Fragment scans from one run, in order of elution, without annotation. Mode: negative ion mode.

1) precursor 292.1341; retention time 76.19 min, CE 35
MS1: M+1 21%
248.087;100
249.229;4

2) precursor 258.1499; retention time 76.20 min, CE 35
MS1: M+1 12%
140.063;24
214.165;100

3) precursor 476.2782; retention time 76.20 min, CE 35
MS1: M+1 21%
278.250;6
279.252;100
440.293;2
458.120;3

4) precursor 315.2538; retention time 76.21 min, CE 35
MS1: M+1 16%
141.107;3
169.127;3
185.044;17
186.122;5
197.246;8
198.237;3
269.287;5
279.346;6
280.241;5
293.259;9
294.293;9
295.292;22
296.285;14
297.318;100
298.317;69

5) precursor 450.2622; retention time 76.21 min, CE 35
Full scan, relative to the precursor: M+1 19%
214.099;2
253.283;100
414.230;8
415.255;3

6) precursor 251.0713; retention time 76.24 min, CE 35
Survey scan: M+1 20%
96.867;6
131.095;4
145.973;4
148.908;8
155.027;7
158.093;5
160.809;15
173.163;4
179.056;5
180.119;12
189.101;5
191.158;4
194.109;6
195.169;14
205.073;25
206.944;100
208.011;50
214.875;84
220.878;13
223.133;62
224.178;16
233.223;53

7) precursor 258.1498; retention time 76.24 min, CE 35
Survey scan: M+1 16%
140.005;23
198.204;2
214.150;100

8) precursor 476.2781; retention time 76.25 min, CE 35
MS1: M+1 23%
279.238;100
440.128;2

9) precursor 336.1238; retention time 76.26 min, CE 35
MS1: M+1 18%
291.141;2
292.185;100
300.009;2
317.181;8
318.107;3
319.380;6

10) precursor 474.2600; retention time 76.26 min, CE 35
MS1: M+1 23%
195.921;2
214.167;3
277.305;100
430.144;3
436.354;3
438.328;6

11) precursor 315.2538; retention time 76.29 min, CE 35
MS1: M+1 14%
185.150;12
186.187;3
197.247;8
215.235;3
216.110;3
251.222;3
278.297;5
279.237;6
293.210;11
294.283;3
295.302;20
297.307;100

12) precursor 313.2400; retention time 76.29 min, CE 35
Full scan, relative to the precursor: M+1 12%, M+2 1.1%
169.143;5
181.144;4
183.100;19
185.070;78
195.216;4
197.155;4
211.203;3
213.199;5
215.110;59
277.273;54
293.274;13
295.216;100

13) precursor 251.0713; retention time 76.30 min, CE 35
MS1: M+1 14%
117.100;6
149.044;8
154.096;8
158.969;4
160.950;7
165.045;11
179.227;16
180.048;7
183.096;5
188.952;4
205.073;12
206.233;5
206.971;43
208.015;33
209.213;71
212.906;11
214.938;100
222.211;32
223.236;35
224.151;8
232.122;10
233.246;38

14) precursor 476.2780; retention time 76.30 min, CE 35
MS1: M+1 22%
279.251;100

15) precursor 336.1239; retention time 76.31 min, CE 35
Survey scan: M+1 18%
251.002;2
292.188;100
293.188;5
294.322;5
300.162;8
317.203;10
318.143;5
319.352;9

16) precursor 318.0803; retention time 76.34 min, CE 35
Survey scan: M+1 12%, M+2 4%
142.887;4
144.035;5
214.098;17
230.117;5
240.126;2
274.092;100
299.252;31
300.286;8

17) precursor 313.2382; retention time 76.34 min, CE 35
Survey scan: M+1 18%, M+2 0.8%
169.104;8
181.051;4
183.155;16
185.160;62
195.110;3
197.151;3
199.120;4
213.112;4
215.195;48
267.292;4
269.153;4
277.249;58
293.288;14
295.258;100

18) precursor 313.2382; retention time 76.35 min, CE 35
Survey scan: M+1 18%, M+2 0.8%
185.177;8
186.158;3
197.210;9
216.142;3
269.236;3
278.318;3
279.304;4
293.344;10
294.351;3
295.259;21
296.345;12
297.259;100

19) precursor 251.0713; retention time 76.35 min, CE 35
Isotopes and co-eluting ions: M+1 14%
85.107;6
96.982;9
110.903;8
148.985;17
160.844;14
167.080;7
183.012;6
193.114;11
194.198;8
195.096;17
204.256;5
205.042;10
206.007;26
207.069;100
208.015;49
209.163;41
214.799;73
222.102;64
223.046;75
233.163;29
235.116;16
235.898;20

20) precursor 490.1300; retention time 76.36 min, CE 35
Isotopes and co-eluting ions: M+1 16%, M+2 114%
454.285;100
455.255;3

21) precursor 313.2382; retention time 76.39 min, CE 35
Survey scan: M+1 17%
127.018;3
141.118;3
169.131;22
181.169;10
183.100;21
185.099;99
195.097;4
197.161;4
199.206;11
211.163;5
213.241;4
215.174;88
225.113;3
239.273;6
249.067;2
251.271;4
267.319;3
269.211;7
277.317;100
283.310;3
293.239;23
294.704;12

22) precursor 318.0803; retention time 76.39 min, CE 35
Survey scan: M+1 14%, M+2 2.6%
142.971;4
143.933;7
214.134;18
230.215;5
240.167;3
274.168;100
299.241;44
300.230;16

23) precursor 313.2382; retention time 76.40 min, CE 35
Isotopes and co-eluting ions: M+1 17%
185.221;8
186.045;3
197.163;10
270.977;3
279.230;5
293.231;13
295.203;23
297.320;100
298.139;3

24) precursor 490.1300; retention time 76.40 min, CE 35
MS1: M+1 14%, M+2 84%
454.255;100
455.201;2

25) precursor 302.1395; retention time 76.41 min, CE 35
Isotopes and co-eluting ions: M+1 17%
189.839;3
240.069;3
255.043;2
257.109;4
258.187;100
266.049;6
273.059;4
283.293;8
284.273;4

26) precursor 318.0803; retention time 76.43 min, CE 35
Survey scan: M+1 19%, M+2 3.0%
142.979;4
143.888;5
214.166;19
230.036;6
274.157;100
299.254;54
300.241;17
301.344;2

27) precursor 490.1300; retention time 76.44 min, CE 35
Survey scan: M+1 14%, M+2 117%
454.215;100
455.305;3

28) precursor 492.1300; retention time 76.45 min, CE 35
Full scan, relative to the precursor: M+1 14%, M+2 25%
446.035;2
453.723;5
454.416;41
456.353;100

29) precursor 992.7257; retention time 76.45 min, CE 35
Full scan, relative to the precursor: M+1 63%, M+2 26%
569.359;38
912.141;22
915.158;16
919.990;20
932.798;13
934.672;8
946.373;30
948.638;34
968.305;69
974.347;100

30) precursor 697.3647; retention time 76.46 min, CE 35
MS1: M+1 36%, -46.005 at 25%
222.984;2
397.328;7
437.490;2
538.094;3
581.605;6
595.243;5
634.959;2
651.174;100
661.323;6
688.318;4

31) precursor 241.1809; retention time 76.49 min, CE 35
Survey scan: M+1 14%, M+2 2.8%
70.911;3
85.007;2
112.887;2
151.003;2
167.168;41
172.958;2
179.077;4
195.216;7
197.177;12
204.836;6
221.269;6
223.150;100
225.138;2

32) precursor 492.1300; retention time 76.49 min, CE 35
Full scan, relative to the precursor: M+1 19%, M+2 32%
454.239;41
455.353;15
456.298;100

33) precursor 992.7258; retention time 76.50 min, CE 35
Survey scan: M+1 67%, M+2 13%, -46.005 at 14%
399.899;33
750.086;13
846.379;100
892.430;16
941.017;10
946.164;96
970.508;11
973.913;46
974.995;51

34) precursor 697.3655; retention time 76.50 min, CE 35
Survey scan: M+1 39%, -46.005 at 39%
218.136;2
241.040;4
300.895;3
397.329;13
454.135;2
499.064;2
550.528;3
576.755;2
580.655;3
581.678;11
628.889;6
636.062;5
647.580;3
651.178;100
651.928;2
661.097;8

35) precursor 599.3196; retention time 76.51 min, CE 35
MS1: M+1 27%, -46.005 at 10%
241.075;34
283.290;66
311.263;3
314.977;11
339.252;5
413.271;2
419.259;42
437.421;13
479.535;5
499.707;5
511.372;3
519.263;4
529.457;3
537.609;5
539.488;8
553.105;9
555.858;8
560.947;4
563.104;8
564.122;3
575.900;2
581.244;100

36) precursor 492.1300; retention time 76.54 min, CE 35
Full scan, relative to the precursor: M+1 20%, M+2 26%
445.495;2
446.366;3
454.226;43
455.253;16
456.263;100

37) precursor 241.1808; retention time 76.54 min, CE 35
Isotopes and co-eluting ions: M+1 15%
110.879;2
167.147;42
195.154;16
197.060;13
205.048;4
210.957;3
213.142;4
221.215;7
223.141;100

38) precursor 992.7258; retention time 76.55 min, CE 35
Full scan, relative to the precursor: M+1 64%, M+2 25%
345.341;27
362.253;28
525.032;30
602.539;52
694.715;73
755.393;61
857.021;100
859.417;41
870.822;40
890.350;47
896.803;28
923.767;32
934.431;28
938.078;39
955.988;23

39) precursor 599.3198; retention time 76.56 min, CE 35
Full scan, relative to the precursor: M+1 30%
206.017;3
241.130;41
283.327;59
290.218;6
315.232;16
419.401;68
437.331;17
452.332;4
479.442;8
511.170;5
514.896;4
516.969;8
525.112;5
537.471;5
539.297;6
541.867;11
553.392;11
562.977;19
564.533;4
580.891;21
581.501;100
582.593;7

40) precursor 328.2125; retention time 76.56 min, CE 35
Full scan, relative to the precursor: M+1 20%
128.007;34
197.042;3
199.113;50
248.042;3
256.072;4
282.175;2
282.975;4
284.224;75
285.216;9
309.325;2
310.209;100

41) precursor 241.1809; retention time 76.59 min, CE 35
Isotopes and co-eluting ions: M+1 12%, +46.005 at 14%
153.066;4
157.034;2
167.200;45
168.975;5
195.154;15
197.113;16
202.956;3
204.889;2
221.163;6
223.249;100

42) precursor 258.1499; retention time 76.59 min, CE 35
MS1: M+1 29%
140.016;24
198.071;2
214.123;100
240.161;2

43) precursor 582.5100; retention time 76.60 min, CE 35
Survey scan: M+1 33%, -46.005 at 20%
221.916;2
266.936;3
280.038;3
305.945;3
470.104;3
479.155;2
493.036;4
505.986;3
513.915;3
522.518;6
535.914;14
536.607;100
538.232;6
545.392;3
546.131;13
565.059;5

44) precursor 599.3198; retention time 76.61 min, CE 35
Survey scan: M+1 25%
241.019;44
282.813;15
284.325;5
308.181;8
311.220;4
314.964;22
357.286;14
419.387;74
437.520;13
467.888;5
469.477;5
471.282;6
479.467;11
511.500;10
520.134;6
537.275;6
540.479;7
542.156;6
553.188;16
555.187;7
563.192;16
581.340;100

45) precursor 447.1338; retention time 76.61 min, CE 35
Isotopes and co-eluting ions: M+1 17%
148.969;36
158.843;25
179.007;14
225.137;25
241.060;17
347.217;66
348.073;11
375.158;15
378.959;9
383.470;11
401.242;23
403.297;14
409.338;9
411.223;28
417.235;100
418.362;24
428.352;9
429.311;24
431.435;28
432.215;16
433.348;7
438.174;8

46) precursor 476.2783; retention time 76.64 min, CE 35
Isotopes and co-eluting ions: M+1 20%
279.310;100
440.231;2

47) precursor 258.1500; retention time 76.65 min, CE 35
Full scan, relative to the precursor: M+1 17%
139.975;24
214.147;100
220.769;2

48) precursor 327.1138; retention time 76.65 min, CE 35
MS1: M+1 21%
283.195;100
284.282;11
309.174;9

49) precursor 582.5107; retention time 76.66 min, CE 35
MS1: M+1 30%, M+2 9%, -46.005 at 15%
360.133;3
497.679;4
509.872;3
514.209;7
536.534;100
546.393;12
564.464;4

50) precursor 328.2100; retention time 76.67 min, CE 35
127.959;22
199.153;23
283.088;5
284.124;100
285.101;8
297.233;2
300.270;2
310.359;54

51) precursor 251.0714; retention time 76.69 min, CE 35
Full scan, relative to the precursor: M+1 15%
122.909;7
123.985;10
155.171;8
160.844;16
163.158;14
178.992;17
180.158;10
191.067;6
193.249;27
194.175;19
205.031;22
207.053;65
208.082;35
209.125;48
214.876;81
215.935;7
221.110;5
222.096;18
223.135;100
224.077;25
233.144;20
235.134;12

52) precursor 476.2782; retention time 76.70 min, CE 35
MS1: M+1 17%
279.301;100
440.133;2
459.178;2

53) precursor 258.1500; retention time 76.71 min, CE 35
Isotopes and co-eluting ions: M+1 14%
140.073;21
214.127;100

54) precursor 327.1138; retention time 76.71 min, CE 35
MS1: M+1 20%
283.174;100
284.227;11
291.363;2
309.286;12

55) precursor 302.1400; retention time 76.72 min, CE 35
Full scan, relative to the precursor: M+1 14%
258.127;100
283.304;5

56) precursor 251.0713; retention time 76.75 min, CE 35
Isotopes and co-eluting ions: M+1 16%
82.925;4
120.926;8
140.155;10
145.917;4
160.906;6
166.973;9
177.020;6
178.953;16
180.016;8
183.003;3
188.899;6
193.184;9
194.162;3
207.125;61
208.185;39
209.056;57
213.045;4
214.856;100
222.052;48
223.203;32
224.014;7
233.264;23

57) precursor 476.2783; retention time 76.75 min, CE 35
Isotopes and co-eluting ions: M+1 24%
279.320;100
430.199;3
440.242;6

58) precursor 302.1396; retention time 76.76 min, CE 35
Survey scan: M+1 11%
258.160;100
283.325;5
284.234;3

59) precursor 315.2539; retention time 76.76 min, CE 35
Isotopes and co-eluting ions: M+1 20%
141.187;2
171.220;2
241.255;3
253.250;4
267.312;7
269.329;28
271.319;6
279.312;4
295.348;5
297.246;100
298.210;3

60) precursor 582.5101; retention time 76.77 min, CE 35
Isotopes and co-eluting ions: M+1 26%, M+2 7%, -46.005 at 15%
202.973;2
285.091;3
503.534;2
522.394;3
536.567;100
537.190;2
538.239;6
546.146;9
564.570;5

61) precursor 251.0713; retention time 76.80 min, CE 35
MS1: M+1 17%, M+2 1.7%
84.999;5
97.870;3
148.942;12
156.930;7
160.893;28
180.014;6
189.244;4
193.095;23
194.162;10
195.098;8
206.106;29
207.164;70
208.084;63
209.206;73
214.900;100
221.130;5
222.134;75
223.190;100
232.784;31
236.145;12

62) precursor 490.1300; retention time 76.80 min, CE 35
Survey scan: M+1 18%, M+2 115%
452.259;4
454.208;100
455.385;2

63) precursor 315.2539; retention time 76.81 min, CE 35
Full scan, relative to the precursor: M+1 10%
171.064;5
183.140;4
199.042;4
253.303;2
269.234;21
271.290;5
279.103;4
293.338;2
295.254;11
297.195;100
298.295;5

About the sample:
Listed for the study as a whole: food metagenome, blank sample
MS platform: LTQ-FT (Thermo Fisher Scientific)
Sample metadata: food: Cheese (Parmesan); organism: food metagenome
Data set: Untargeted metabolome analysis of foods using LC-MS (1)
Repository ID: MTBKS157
